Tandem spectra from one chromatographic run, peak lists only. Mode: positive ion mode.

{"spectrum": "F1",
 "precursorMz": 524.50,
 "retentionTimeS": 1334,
 "ions": [[522.4219, 61], [521.4172, 97], [520.4068, 18], [519.4017, 44], [517.3859, 32], [515.3710, 20], [507.3438, 26], [505.4168, 17], [505.3295, 30], [504.4114, 48], [503.4064, 100], [502.3951, 38], [501.3927, 90], [485.3982, 36], [467.3876, 31], [465.3738, 21], [391.3559, 24], [279.2313, 17]]}

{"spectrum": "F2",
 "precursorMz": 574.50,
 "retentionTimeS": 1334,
 "ions": [[563.4229, 24], [562.4142, 39], [561.4086, 100], [560.3835, 31], [559.3788, 61], [558.3680, 18], [557.3600, 44], [555.3990, 25], [554.3917, 25], [553.3871, 47], [551.6342, 19], [551.3691, 15], [550.6273, 39], [539.4292, 16], [522.4221, 19], [521.4180, 48], [503.4096, 21], [279.2311, 18]]}

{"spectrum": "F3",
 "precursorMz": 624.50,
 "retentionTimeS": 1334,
 "ions": [[621.4173, 53], [619.4365, 46], [615.4618, 74], [613.4441, 65], [611.4539, 58], [610.1845, 45], [609.4675, 45], [607.4470, 78], [606.4269, 48], [605.4191, 100], [603.4097, 81], [601.3931, 50], [593.4767, 55], [591.4611, 61], [576.4666, 45], [575.4693, 84], [573.4557, 55], [557.4544, 43]]}

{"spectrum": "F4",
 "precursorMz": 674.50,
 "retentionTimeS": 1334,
 "ions": [[671.4168, 21], [669.3896, 19], [667.4074, 26], [666.4470, 18], [665.4478, 43], [664.4523, 55], [663.4489, 100], [662.4002, 20], [661.4125, 39], [660.4233, 21], [659.4210, 39], [653.4494, 21], [652.4595, 33], [651.4548, 61], [650.4464, 37], [607.3912, 32], [551.3253, 21], [495.2631, 20]]}

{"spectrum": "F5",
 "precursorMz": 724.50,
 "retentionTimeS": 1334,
 "ions": [[724.4938, 15], [721.4901, 19], [719.4804, 15], [717.5511, 19], [717.4630, 17], [716.5551, 25], [715.4674, 25], [714.4589, 14], [708.4861, 16], [705.4670, 26], [704.5769, 20], [703.5715, 45], [703.4353, 20], [702.5635, 31], [702.4158, 19], [701.5646, 56], [701.4221, 36], [184.0734, 100]]}

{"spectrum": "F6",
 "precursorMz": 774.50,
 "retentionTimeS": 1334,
 "ions": [[772.5350, 42], [769.5410, 49], [768.5398, 77], [767.5501, 100], [766.6869, 36], [763.5571, 33], [762.5621, 47], [761.5800, 44], [760.5710, 69], [759.5542, 60], [758.2285, 41], [756.5438, 62], [755.5418, 56], [754.5543, 35], [753.5182, 34], [752.5540, 43], [751.5693, 31], [184.0730, 85]]}

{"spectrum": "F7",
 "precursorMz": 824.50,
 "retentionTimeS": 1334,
 "ions": [[821.5627, 37], [819.5246, 62], [818.5211, 100], [817.5352, 85], [816.5583, 55], [815.5586, 60], [814.5659, 46], [813.5417, 47], [812.5778, 51], [811.5284, 76], [809.5344, 53], [807.5532, 53], [806.5729, 66], [805.5333, 43], [804.5988, 35], [801.5547, 51], [576.5115, 43], [575.5035, 61]]}

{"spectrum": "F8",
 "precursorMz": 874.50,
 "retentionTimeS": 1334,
 "ions": [[874.4913, 85], [865.5472, 30], [863.5701, 31], [859.5501, 45], [857.5316, 72], [855.5663, 37], [853.5468, 43], [852.5436, 40], [851.5468, 65], [604.5391, 38], [603.5317, 83], [602.5120, 38], [601.5169, 80], [600.5012, 31], [599.5002, 49], [576.5018, 37], [575.5037, 100], [298.9917, 38]]}

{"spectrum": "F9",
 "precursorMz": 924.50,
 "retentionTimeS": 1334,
 "ions": [[924.5097, 17], [921.5300, 30], [913.4549, 18], [912.4514, 24], [911.5633, 12], [911.4478, 49], [909.5248, 29], [907.5421, 28], [906.6641, 12], [904.5927, 13], [903.5151, 33], [902.5222, 55], [901.5226, 100], [889.5742, 12], [628.5436, 14], [627.5313, 52], [625.5201, 22], [298.9919, 16]]}

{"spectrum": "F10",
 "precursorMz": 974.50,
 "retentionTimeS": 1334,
 "ions": [[970.6525, 41], [970.2938, 62], [966.5115, 64], [965.4850, 44], [964.4833, 72], [963.4739, 100], [962.4711, 47], [961.5939, 41], [961.4716, 73], [959.6704, 42], [954.6281, 44], [954.5618, 45], [953.5770, 49], [543.2844, 53], [525.2878, 56], [523.2625, 69], [508.2974, 51], [505.3300, 60]]}

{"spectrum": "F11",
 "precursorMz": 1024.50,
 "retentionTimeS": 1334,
 "ions": [[1022.6494, 49], [1021.6769, 98], [1018.7670, 89], [1015.6390, 45], [1012.7069, 52], [1010.6239, 47], [597.3443, 50], [583.3799, 73], [581.3385, 53], [577.3868, 100], [575.2863, 47], [562.4165, 50], [561.4098, 95], [559.3721, 43], [557.3640, 58], [539.4294, 52], [529.3324, 42], [507.3341, 44]]}

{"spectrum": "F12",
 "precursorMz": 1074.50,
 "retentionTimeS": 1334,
 "ions": [[1072.7991, 56], [1070.7130, 72], [1069.7385, 100], [1069.6309, 48], [1067.6493, 59], [1064.6699, 76], [1060.7035, 48], [1058.6421, 71], [1056.7406, 51], [1055.5100, 66], [1053.7617, 68], [1051.7253, 53], [615.3614, 62], [599.3666, 46], [578.3958, 53], [561.4129, 78], [559.3831, 59], [533.3416, 47]]}

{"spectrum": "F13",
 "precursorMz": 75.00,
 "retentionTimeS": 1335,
 "ions": [[73.0621, 3], [70.0639, 4], [69.0437, 18], [65.0389, 2], [61.0375, 14], [60.0431, 27], [59.0484, 100], [58.8703, 4], [57.0690, 3], [56.0488, 2], [55.0515, 2], [53.0382, 11], [53.0014, 12], [52.0345, 2], [51.0222, 7]]}

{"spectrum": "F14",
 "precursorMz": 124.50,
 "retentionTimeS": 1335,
 "ions": [[122.0937, 91], [121.0840, 32], [121.0280, 47], [120.0810, 40], [119.0841, 32], [118.0840, 90], [109.0087, 45], [108.0770, 62], [107.0736, 36], [106.0630, 35], [91.0519, 46], [77.0373, 53], [73.0642, 59], [72.0802, 58], [65.0372, 83], [60.0437, 43], [59.0483, 100], [58.0643, 34]]}

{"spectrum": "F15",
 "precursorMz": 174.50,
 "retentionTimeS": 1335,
 "ions": [[172.1132, 6], [170.0978, 7], [159.1603, 11], [158.1558, 100], [158.0985, 10], [151.1194, 7], [150.0278, 6], [149.0243, 16], [145.0950, 6], [135.1159, 9], [133.1031, 6], [121.0960, 7], [119.0881, 6], [102.0922, 18], [93.0659, 10], [91.0548, 6], [73.0654, 10], [57.0708, 13]]}

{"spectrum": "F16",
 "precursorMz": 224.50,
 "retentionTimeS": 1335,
 "ions": [[220.1854, 27], [206.1632, 26], [205.1596, 100], [163.1507, 60], [149.0977, 29], [149.0246, 79], [135.1168, 32], [135.0822, 32], [131.0865, 28], [121.1019, 40], [119.0872, 26], [107.0865, 32], [95.0866, 37], [93.0704, 65], [91.0547, 38], [81.0704, 36], [79.0545, 36], [67.0541, 29]]}

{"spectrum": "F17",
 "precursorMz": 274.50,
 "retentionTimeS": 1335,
 "ions": [[271.2805, 8], [270.2787, 40], [263.2375, 10], [256.2968, 8], [251.2005, 6], [245.2252, 5], [205.0877, 7], [158.1533, 7], [150.0260, 10], [149.0234, 100], [135.1165, 5], [123.1160, 5], [121.1010, 5], [109.0995, 4], [95.0844, 8], [81.0695, 10], [67.0535, 7], [57.0695, 7]]}

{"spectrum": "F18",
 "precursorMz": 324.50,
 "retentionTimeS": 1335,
 "ions": [[320.2716, 12], [319.2697, 17], [315.2486, 37], [314.2752, 15], [313.2710, 74], [312.3614, 74], [304.2918, 15], [299.2555, 16], [297.2712, 16], [282.2465, 23], [281.2438, 100], [263.2369, 13], [241.1781, 28], [185.1156, 30], [139.1098, 15], [121.1002, 17], [95.0837, 15], [81.0692, 12]]}

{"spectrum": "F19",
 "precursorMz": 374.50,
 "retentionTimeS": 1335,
 "ions": [[371.1031, 31], [370.3343, 34], [369.3349, 55], [368.3141, 28], [364.3252, 30], [363.3203, 91], [361.2724, 37], [357.2888, 74], [355.0681, 45], [343.2625, 46], [339.2863, 87], [319.2627, 29], [281.2457, 68], [265.2506, 54], [263.2350, 31], [247.2378, 37], [149.0225, 100], [135.1158, 31]]}

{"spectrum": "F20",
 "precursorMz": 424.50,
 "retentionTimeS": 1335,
 "ions": [[421.3512, 30], [420.3202, 27], [419.3307, 37], [417.3354, 45], [415.3520, 32], [413.3386, 58], [411.3234, 57], [409.3277, 35], [406.3556, 39], [405.3637, 100], [403.3549, 72], [401.3423, 36], [391.3320, 34], [389.3377, 36], [387.3249, 64], [369.3293, 34], [281.2465, 33], [171.1365, 65]]}

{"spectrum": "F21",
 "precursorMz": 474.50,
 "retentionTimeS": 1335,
 "ions": [[469.3862, 67], [465.3665, 40], [463.3770, 35], [457.3638, 47], [449.3619, 42], [447.3485, 74], [434.3712, 38], [433.3664, 100], [431.3516, 56], [429.3383, 32], [421.3657, 41], [416.3598, 31], [415.3558, 96], [405.3669, 33], [403.3556, 62], [283.1736, 32], [263.2357, 31], [223.1692, 88]]}

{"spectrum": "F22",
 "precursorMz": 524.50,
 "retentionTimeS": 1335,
 "ions": [[522.4190, 55], [521.4159, 95], [520.4050, 16], [519.4006, 40], [517.3832, 31], [515.3710, 22], [507.3418, 30], [505.4159, 18], [505.3274, 22], [504.4085, 47], [503.4052, 100], [502.3950, 33], [501.3911, 81], [485.3961, 35], [467.3853, 29], [465.3718, 20], [391.3547, 27], [281.2453, 19]]}

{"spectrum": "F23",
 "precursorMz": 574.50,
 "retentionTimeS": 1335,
 "ions": [[563.4249, 28], [562.4136, 36], [561.4086, 100], [560.3865, 25], [559.3802, 63], [557.3608, 41], [555.4001, 23], [554.3895, 16], [553.3860, 42], [551.6322, 22], [551.3727, 17], [550.6273, 46], [539.4290, 20], [522.4251, 24], [521.4193, 52], [519.4041, 15], [503.4098, 21], [279.2314, 19]]}

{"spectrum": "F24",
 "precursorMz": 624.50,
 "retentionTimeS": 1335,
 "ions": [[621.4135, 63], [619.4155, 67], [616.4595, 52], [615.4598, 75], [615.3442, 52], [614.4459, 51], [613.4443, 90], [611.4719, 63], [609.4670, 83], [607.4448, 94], [606.4292, 60], [605.4259, 100], [603.4088, 100], [601.3910, 65], [593.4777, 62], [591.4618, 59], [575.4689, 81], [573.4543, 55]]}

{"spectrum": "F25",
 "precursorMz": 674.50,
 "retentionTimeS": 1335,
 "ions": [[672.5235, 18], [671.4290, 19], [667.3991, 18], [666.4482, 17], [665.4492, 44], [664.4575, 54], [663.4528, 100], [662.4202, 21], [661.4207, 38], [660.4327, 17], [659.4308, 29], [653.4573, 21], [652.4597, 29], [651.4587, 63], [650.4532, 32], [607.3928, 29], [551.3292, 25], [495.2687, 23]]}

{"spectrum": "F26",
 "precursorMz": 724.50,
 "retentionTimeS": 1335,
 "ions": [[722.4988, 14], [721.4969, 21], [719.4759, 13], [717.5350, 27], [716.5468, 27], [715.4647, 19], [713.4559, 19], [711.4282, 11], [709.4868, 14], [707.4673, 16], [705.4635, 17], [704.5702, 24], [703.5748, 38], [703.4373, 17], [702.5607, 27], [701.5593, 54], [701.4091, 36], [184.0733, 100]]}

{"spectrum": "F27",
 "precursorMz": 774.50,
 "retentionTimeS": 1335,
 "ions": [[772.5383, 24], [771.5427, 45], [769.5363, 48], [768.5435, 54], [767.5429, 100], [765.5304, 24], [763.5319, 29], [761.5719, 39], [760.5706, 22], [758.5453, 43], [757.5386, 38], [756.5428, 58], [755.5256, 46], [754.5396, 41], [753.5370, 24], [752.5292, 33], [751.5547, 25], [184.0720, 76]]}

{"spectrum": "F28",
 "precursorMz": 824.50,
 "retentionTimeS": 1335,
 "ions": [[821.5609, 31], [820.5229, 34], [819.4990, 41], [818.5048, 100], [817.5700, 70], [815.5607, 63], [813.5798, 54], [812.5448, 30], [811.5024, 34], [810.5525, 37], [807.5634, 39], [806.5437, 55], [805.5536, 46], [804.5449, 46], [803.5366, 63], [802.5238, 37], [801.5477, 58], [575.5048, 56]]}

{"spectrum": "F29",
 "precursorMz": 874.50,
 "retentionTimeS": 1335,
 "ions": [[874.4995, 83], [871.5638, 35], [869.5738, 30], [863.5589, 32], [859.5221, 53], [858.5148, 36], [857.5281, 100], [855.5701, 51], [854.5659, 48], [853.5605, 60], [852.5561, 44], [851.5510, 57], [603.5287, 59], [602.5201, 31], [601.5157, 52], [599.4987, 49], [575.5049, 63], [298.9881, 36]]}

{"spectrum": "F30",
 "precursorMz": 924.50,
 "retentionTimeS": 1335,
 "ions": [[924.5099, 35], [921.4855, 19], [913.4656, 23], [912.4888, 22], [911.5471, 16], [911.4478, 40], [910.5349, 13], [909.5460, 29], [908.5464, 19], [907.5526, 12], [905.5240, 21], [904.5438, 23], [903.5214, 31], [902.5215, 55], [901.5126, 100], [900.5034, 17], [627.5397, 26], [298.9920, 14]]}

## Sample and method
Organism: Homo sapiens
MS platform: TripleTOF 5600+
Clinical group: NASH with hepatocellular carcinoma
Method: SWATH positive mode
Material: serum
Data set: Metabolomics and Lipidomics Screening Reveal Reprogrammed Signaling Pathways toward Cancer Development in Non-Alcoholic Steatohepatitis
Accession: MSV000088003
